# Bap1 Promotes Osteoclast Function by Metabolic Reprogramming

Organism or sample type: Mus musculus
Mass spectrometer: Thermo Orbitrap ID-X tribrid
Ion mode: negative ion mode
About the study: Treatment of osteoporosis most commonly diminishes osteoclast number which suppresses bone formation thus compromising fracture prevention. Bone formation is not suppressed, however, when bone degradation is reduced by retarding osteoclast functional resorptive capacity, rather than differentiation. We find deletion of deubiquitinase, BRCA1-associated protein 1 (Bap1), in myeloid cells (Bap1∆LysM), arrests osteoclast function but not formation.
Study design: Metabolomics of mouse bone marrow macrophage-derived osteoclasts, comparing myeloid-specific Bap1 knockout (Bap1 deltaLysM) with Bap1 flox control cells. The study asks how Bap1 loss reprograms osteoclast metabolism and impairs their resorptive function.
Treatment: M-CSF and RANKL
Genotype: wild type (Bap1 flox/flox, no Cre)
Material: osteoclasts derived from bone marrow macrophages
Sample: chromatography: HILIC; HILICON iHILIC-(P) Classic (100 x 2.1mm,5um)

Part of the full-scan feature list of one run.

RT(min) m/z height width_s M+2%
0.84 354.247 1.4e5 7 -
0.84 841.502 1.3e5 7 -
0.84 465.305 1.3e5 7 -
0.84 843.513 1.3e5 8 -
0.84 771.518 1.2e5 7 -
0.84 817.504 1.2e5 7 -
0.84 435.958 1.1e5 7 -
0.84 793.502 1.0e5 7 -
0.84 797.533 8.7e4 7 -
0.84 433.140 8.3e4 7 -
0.84 745.502 6.0e4 7 -
0.84 307.195 5.0e4 7 -
0.84 274.049 4.9e4 7 -
0.84 342.247 4.6e4 8 -
0.84 776.524 4.4e4 7 -
0.87 885.549 9.7e5 8 13
0.87 293.176 9.0e5 8 -
0.87 303.233 7.8e5 7 -
0.87 836.544 7.0e5 7 19
0.87 327.233 6.0e5 7 13
0.87 834.528 5.5e5 7 -
0.87 883.533 3.9e5 7 -
0.87 810.529 3.0e5 7 29
0.87 328.231 2.8e5 7 -
0.87 509.289 1.6e5 7 -
0.87 786.528 1.5e5 7 -
0.87 555.272 1.4e5 7 -
0.87 311.295 1.3e5 8 -
0.87 788.543 1.3e5 7 -
0.87 305.179 1.2e5 7 -
0.87 236.106 1.2e5 8 -
0.87 91.022 1.2e5 22 -
0.87 331.264 1.1e5 7 -
0.87 857.519 1.1e5 7 -
0.87 365.342 1.1e5 7 -
0.87 195.139 9.8e4 5 -
0.87 239.129 9.4e4 8 -
0.87 760.514 9.3e4 8 -
0.87 221.155 8.2e4 8 -
0.87 911.563 7.9e4 7 -
0.87 326.270 7.7e4 5 -
0.87 271.228 7.5e4 8 -
0.87 808.514 7.5e4 7 -
0.87 269.140 6.5e4 8 -
0.87 417.768 6.0e4 7 -
0.87 416.761 4.9e4 7 -
0.87 909.547 4.7e4 7 -
0.87 90.010 4.7e4 7 -
0.87 881.519 4.5e4 5 -
0.87 832.513 4.4e4 5 -
0.87 557.287 4.4e4 7 -
0.87 325.311 4.4e4 8 -
0.87 249.150 4.3e4 7 -
0.87 241.072 4.2e4 5 -
0.90 255.233 1.9e7 7 1
0.90 283.264 1.2e7 7 1
0.90 227.202 1.5e6 5 -
0.90 281.249 1.4e6 7 -
0.90 241.218 8.6e5 7 -
0.90 199.170 7.5e5 8 -
0.90 253.218 4.8e5 7 -
0.90 329.248 4.8e5 7 -
0.90 269.249 4.2e5 7 -
0.90 257.176 2.9e5 7 -
0.90 279.233 2.2e5 7 -
0.90 213.186 2.2e5 8 -
0.90 365.117 2.0e5 7 -
0.90 267.233 1.6e5 7 -
0.90 269.212 1.4e5 7 -
0.90 297.243 1.2e5 8 -
0.90 305.249 1.0e5 7 -
0.90 298.239 1.0e5 7 -
0.90 356.255 9.8e4 7 -
0.90 173.497 9.1e4 8 -
0.90 301.217 8.8e4 10 -
0.90 225.186 8.5e4 7 -
0.90 339.326 8.1e4 7 -
0.90 299.259 6.3e4 8 -
0.90 376.224 5.4e4 7 -
0.90 162.982 4.8e4 13 -
0.90 367.358 4.7e4 7 -
0.92 171.139 1.1e6 8 -
0.92 249.114 2.0e5 7 -
0.92 283.261 1.4e5 8 -
0.92 93.009 1.2e5 8 -
0.92 342.239 9.3e4 7 -
0.92 187.007 8.9e4 7 -
0.92 155.108 6.3e4 7 -
0.92 357.149 5.6e4 7 -
0.92 299.202 5.0e4 12 -
0.95 143.108 6.4e5 8 -
0.95 158.127 5.5e5 7 -
0.95 303.138 3.0e5 7 -
0.95 112.985 1.9e5 13 -
0.95 337.123 1.1e5 7 -
0.95 126.020 7.9e4 5 -
0.95 307.112 6.0e4 5 -
0.95 277.156 5.7e4 7 -
0.95 177.092 4.4e4 8 -
0.95 372.214 4.3e4 5 -
0.95 201.113 4.3e4 10 -
0.95 413.277 4.2e4 10 -
0.98 321.095 1.7e6 7 6
0.98 242.176 6.7e5 8 -
0.98 129.056 3.7e5 8 -
0.98 599.320 2.4e5 7 -
0.98 619.288 2.1e5 7 -
0.98 314.209 1.9e5 8 -
0.98 524.300 1.9e5 7 -
0.98 129.092 1.7e5 8 -
0.98 787.435 1.6e5 7 -
0.98 171.103 1.5e5 10 -
0.98 243.172 1.4e5 7 -
0.98 300.157 1.3e5 8 -
0.98 597.304 1.2e5 7 -
0.98 344.219 1.2e5 7 -
0.98 331.142 7.0e4 7 -
0.98 348.193 5.9e4 7 -
0.98 328.188 5.7e4 8 -
0.98 392.165 5.0e4 7 -
0.98 279.081 5.0e4 5 -
0.98 187.098 4.8e4 15 -
0.98 522.285 4.6e4 7 -
0.98 107.025 4.1e4 7 -
1.01 388.155 4.6e5 8 -
1.01 330.203 4.2e5 8 -
1.01 171.012 4.0e5 8 -
1.01 229.156 2.4e5 8 -
1.01 748.528 2.0e5 7 20
1.01 722.513 1.6e5 7 -
1.01 364.188 1.3e5 7 -
1.01 340.224 1.2e5 8 -
1.01 746.513 1.1e5 8 -
1.01 155.002 9.2e4 60 -
1.01 766.538 8.4e4 8 -
1.01 764.523 7.6e4 7 -
1.01 165.056 6.0e4 7 -
1.01 76.970 6.0e4 77 -
1.01 163.076 5.9e4 7 -
1.01 189.113 5.5e4 7 -
1.01 332.165 5.5e4 8 -
1.01 788.522 5.2e4 7 -
1.01 183.103 4.3e4 12 -
1.01 762.509 4.3e4 10 -
1.01 792.553 4.2e4 7 -
1.03 417.214 1.6e6 7 -
1.03 115.076 4.7e5 7 -
1.03 286.177 4.2e5 8 -
1.03 243.135 1.1e5 7 -
1.03 157.087 8.6e4 8 -
1.03 397.245 5.4e4 12 -
1.03 411.261 5.2e4 10 -
1.03 228.161 4.9e4 7 -
1.03 149.061 4.6e4 7 -
1.03 405.214 4.3e4 8 -
1.03 314.172 4.3e4 10 -
1.06 300.193 2.4e6 7 -
1.06 353.049 5.4e5 7 -
1.06 316.188 3.7e5 8 -
1.06 371.230 2.8e5 10 -
1.06 401.240 2.7e5 7 -
1.06 343.170 1.8e5 5 -
1.06 114.936 1.4e5 28 -
1.06 235.109 1.3e5 7 -
1.06 417.322 1.2e5 7 -
1.06 130.931 1.2e5 7 -
1.06 360.701 9.5e4 8 -
1.06 135.045 9.0e4 8 -
1.06 233.155 8.3e4 7 -
1.06 443.248 7.9e4 5 -
1.06 427.256 7.6e4 7 -
1.06 189.034 7.0e4 7 -
1.06 348.160 6.2e4 8 -
1.06 391.198 6.1e4 8 -
1.06 334.177 5.9e4 12 -
1.06 247.112 5.8e4 8 -
1.06 116.934 5.7e4 28 -
1.06 115.040 5.1e4 7 -
1.06 215.140 4.9e4 5 -
1.06 132.929 4.9e4 7 -
1.06 285.222 4.8e4 7 -
1.06 454.267 4.8e4 13 -
1.06 173.118 4.7e4 15 -
1.06 434.266 4.5e4 7 -
1.06 200.013 4.2e4 5 -
1.09 374.245 4.3e5 7 -
1.09 389.291 2.4e5 7 -
1.09 205.160 2.2e5 7 -
1.09 357.214 1.8e5 15 -
1.09 473.218 1.7e5 7 -
1.09 301.166 1.5e5 7 -
1.09 387.225 1.2e5 12 -
1.09 279.124 1.2e5 7 -
1.09 261.092 1.2e5 7 -
1.09 440.208 1.1e5 8 -
1.09 265.120 1.0e5 7 -
1.09 554.288 7.4e4 7 -
1.09 327.135 6.4e4 7 -
1.09 372.275 5.9e4 7 -
1.09 173.495 4.7e4 25 -
